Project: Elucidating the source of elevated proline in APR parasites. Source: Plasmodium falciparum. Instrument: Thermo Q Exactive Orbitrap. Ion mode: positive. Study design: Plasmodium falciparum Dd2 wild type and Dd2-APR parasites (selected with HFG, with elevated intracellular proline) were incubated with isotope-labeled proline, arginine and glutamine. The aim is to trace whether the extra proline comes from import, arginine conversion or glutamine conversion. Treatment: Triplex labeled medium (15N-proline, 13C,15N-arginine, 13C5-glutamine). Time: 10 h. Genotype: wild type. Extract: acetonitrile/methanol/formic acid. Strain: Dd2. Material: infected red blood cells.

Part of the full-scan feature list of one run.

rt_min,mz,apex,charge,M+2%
1.72,155.047,1.7e5,-,-
1.72,582.245,1.7e5,-,-
1.72,87.044,1.5e5,-,-
1.72,262.253,1.3e5,-,-
1.72,687.268,1.3e5,-,-
1.72,263.164,1.1e5,-,-
1.72,293.175,1.1e5,-,-
1.73,655.277,6.6e5,1,-
1.73,602.588,6.4e5,-,-
1.73,264.269,5.8e5,1,-
1.73,239.164,3.1e5,-,-
1.73,616.603,2.4e5,1,-
1.73,405.167,2.1e5,-,-
1.73,205.144,1.8e5,-,-
1.73,642.580,1.6e5,-,-
1.73,279.196,1.6e5,-,-
1.73,620.599,5.9e5,1,-
1.73,668.596,5.0e5,1,-
1.73,644.597,3.2e5,1,-
1.73,233.154,3.0e5,-,-
1.73,279.077,2.8e5,-,-
1.73,269.175,2.4e5,-,-
1.73,279.113,2.3e5,-,-
1.73,634.614,2.2e5,-,-
1.73,624.630,2.1e5,-,-
1.73,165.128,1.9e5,-,-
1.73,215.143,1.8e5,-,-
1.73,197.154,1.8e5,-,-
1.73,227.164,1.7e5,-,-
1.73,672.275,1.5e5,-,-
1.73,701.282,1.2e5,-,-
1.73,417.204,1.2e5,-,-
1.74,210.113,2.8e5,-,-
1.74,257.058,2.8e5,-,-
1.74,141.091,1.8e5,-,-
1.74,177.128,1.8e5,-,-
1.74,249.149,1.5e5,-,-
1.74,618.583,1.4e5,-,-
1.74,626.589,1.4e5,-,-
1.74,627.246,1.4e5,-,-
1.74,325.201,1.4e5,-,-
1.74,240.196,1.2e5,-,-
1.74,448.187,1.1e5,-,-
1.74,496.245,1.1e5,-,-
1.74,251.164,5.5e5,-,-
1.74,603.591,2.3e5,-,-
1.74,213.149,1.8e5,-,-
1.74,598.240,1.1e5,-,-
1.75,255.159,2.6e5,-,-
1.75,494.208,1.7e5,-,-
1.75,311.186,1.4e5,-,-
1.75,285.124,1.4e5,-,-
1.75,179.090,1.3e5,-,-
1.75,274.084,1.2e5,-,-
1.75,327.180,1.2e5,-,-
1.75,508.209,7.0e5,1,-
1.75,477.181,6.0e5,1,-
1.75,596.599,5.5e5,1,-
1.75,594.583,3.2e5,1,-
1.75,510.225,3.2e5,-,-
1.75,576.572,2.7e5,1,-
1.75,373.140,1.7e5,-,-
1.75,657.256,1.6e5,-,-
1.75,100.078,1.4e5,-,-
1.75,285.170,1.3e5,-,-
1.75,175.112,1.3e5,-,-
1.75,568.230,1.3e5,-,-
1.75,219.138,1.3e5,-,-
1.76,663.243,6.1e5,1,-
1.76,548.541,5.4e5,1,-
1.76,590.549,3.0e5,-,-
1.76,454.173,2.7e5,-,-
1.76,633.233,2.6e5,1,-
1.76,215.128,2.4e5,-,-
1.76,221.154,2.3e5,-,-
1.76,274.165,2.3e5,-,-
1.76,254.103,2.1e5,-,-
1.76,564.536,1.4e5,-,-
1.76,169.123,1.4e5,-,-
1.76,309.170,1.4e5,-,-
1.76,588.533,1.2e5,-,-
1.77,582.583,3.4e5,1,-
1.77,375.156,2.4e5,-,-
1.77,560.502,2.4e5,1,-
1.77,625.267,2.3e5,-,-
1.77,127.076,1.6e5,-,-
1.77,500.180,1.4e5,-,-
1.77,546.525,1.4e5,-,-
1.77,312.327,1.3e5,-,-
1.77,357.145,1.3e5,-,-
1.77,77.038,3.2e5,-,-
1.77,506.494,1.3e5,-,-
1.77,554.551,1.3e5,-,-
1.77,100.102,1.2e5,-,-
1.77,519.498,1.2e5,-,-
1.77,244.155,1.2e5,-,-
1.78,414.997,6.4e5,-,-
1.78,536.505,1.9e5,-,-
1.78,550.556,1.8e5,-,-
1.78,85.028,1.2e5,-,-
1.78,269.129,6.9e5,1,-
1.78,277.107,2.8e5,-,-
1.78,416.435,2.7e5,-,-
1.78,263.128,2.6e5,-,-
1.78,459.250,1.9e5,1,-
1.78,432.476,1.9e5,-,-
1.78,105.034,1.7e5,-,-
1.78,173.096,1.4e5,-,-
1.78,289.274,1.4e5,-,-
1.78,115.054,1.3e5,-,-
1.78,214.172,1.1e5,-,-
1.78,217.123,1.1e5,-,-
1.78,136.022,1.1e5,-,-
1.79,129.055,5.5e5,-,-
1.79,488.301,4.8e5,-,-
1.79,279.123,3.6e5,-,-
1.79,416.192,2.8e5,-,-
1.79,104.052,2.7e5,-,-
1.79,103.054,2.7e5,-,-
1.79,127.039,2.6e5,-,-
1.79,518.494,2.4e5,-,-
1.79,492.478,2.3e5,-,-
1.79,458.254,2.0e5,-,-
1.79,104.062,1.9e5,-,-
1.79,132.081,1.7e5,-,-
1.79,108.058,1.6e5,-,-
1.79,366.374,1.6e5,-,-
1.79,473.264,1.2e5,-,-
1.79,420.368,1.2e5,-,-
1.79,446.254,1.1e5,-,-
1.79,412.123,1.1e5,-,-
1.79,411.139,3.4e5,-,-
1.79,419.346,3.1e5,-,-
1.79,275.258,2.1e5,-,-
1.79,416.129,1.8e5,-,-
1.79,83.049,1.3e5,-,-
1.79,203.107,1.2e5,-,-
1.80,105.070,4.6e5,-,-
1.80,91.054,2.7e5,-,-
1.80,111.044,2.4e5,-,-
1.80,432.005,1.6e5,3,-
1.80,420.405,1.5e5,-,-
1.80,191.128,1.3e5,-,-
1.81,182.985,1.4e5,-,-
1.81,389.171,1.2e5,-,-
1.81,284.295,2.4e5,-,-
1.81,409.176,1.8e5,-,-
1.81,340.358,1.8e5,-,-
1.81,403.378,1.6e5,-,-
1.81,385.347,1.5e5,-,-
1.81,502.281,1.4e5,-,-
1.81,510.488,1.2e5,-,-
1.82,191.143,4.0e5,-,-
1.82,321.315,3.0e5,-,-
1.82,173.133,2.6e5,-,-
1.82,298.311,1.7e5,-,-
1.82,523.227,1.5e5,-,-
1.82,245.194,1.5e5,-,-
1.82,145.101,1.3e5,-,-
1.82,239.128,3.0e5,-,-
1.82,227.184,2.1e5,-,-
1.82,195.158,1.8e5,-,-
1.82,245.175,1.6e5,-,-
1.82,489.305,1.6e5,-,-
1.82,125.084,1.3e5,-,-
1.82,208.170,2.9e5,-,-
1.82,260.150,2.5e5,-,-
1.82,290.160,2.4e5,-,-
1.82,542.250,2.1e5,-,-
1.82,226.217,1.6e5,-,-
1.82,500.180,1.4e5,-,-
1.82,353.196,1.4e5,-,-
1.82,273.133,1.2e5,-,-
1.83,146.981,4.1e5,-,-
1.83,263.237,3.0e5,-,-
1.83,355.285,2.4e5,-,-
1.83,337.274,1.2e5,-,-
1.83,378.358,1.1e5,-,-
1.84,310.311,4.2e5,1,-
1.84,176.106,3.0e5,-,-
1.84,492.214,1.5e5,-,-
1.84,247.227,1.3e5,-,-
1.84,325.119,1.3e5,-,-
1.84,361.332,1.4e5,-,-
1.84,524.240,1.4e5,-,-
1.85,151.097,2.9e5,-,-
1.85,191.164,2.3e5,-,-
1.85,243.159,2.0e5,-,-
1.85,627.246,1.6e5,-,-
1.85,270.279,1.4e5,-,-
1.86,256.118,6.2e5,1,-
1.86,347.316,2.4e5,-,-
1.86,615.581,1.9e5,-,-
1.86,254.103,1.7e5,-,-
1.86,429.191,1.6e5,-,-
1.86,364.342,1.5e5,-,-
1.86,115.112,1.3e5,-,-
1.86,350.327,1.7e5,-,-
1.86,184.097,1.1e5,-,-
1.86,579.583,4.5e5,1,-
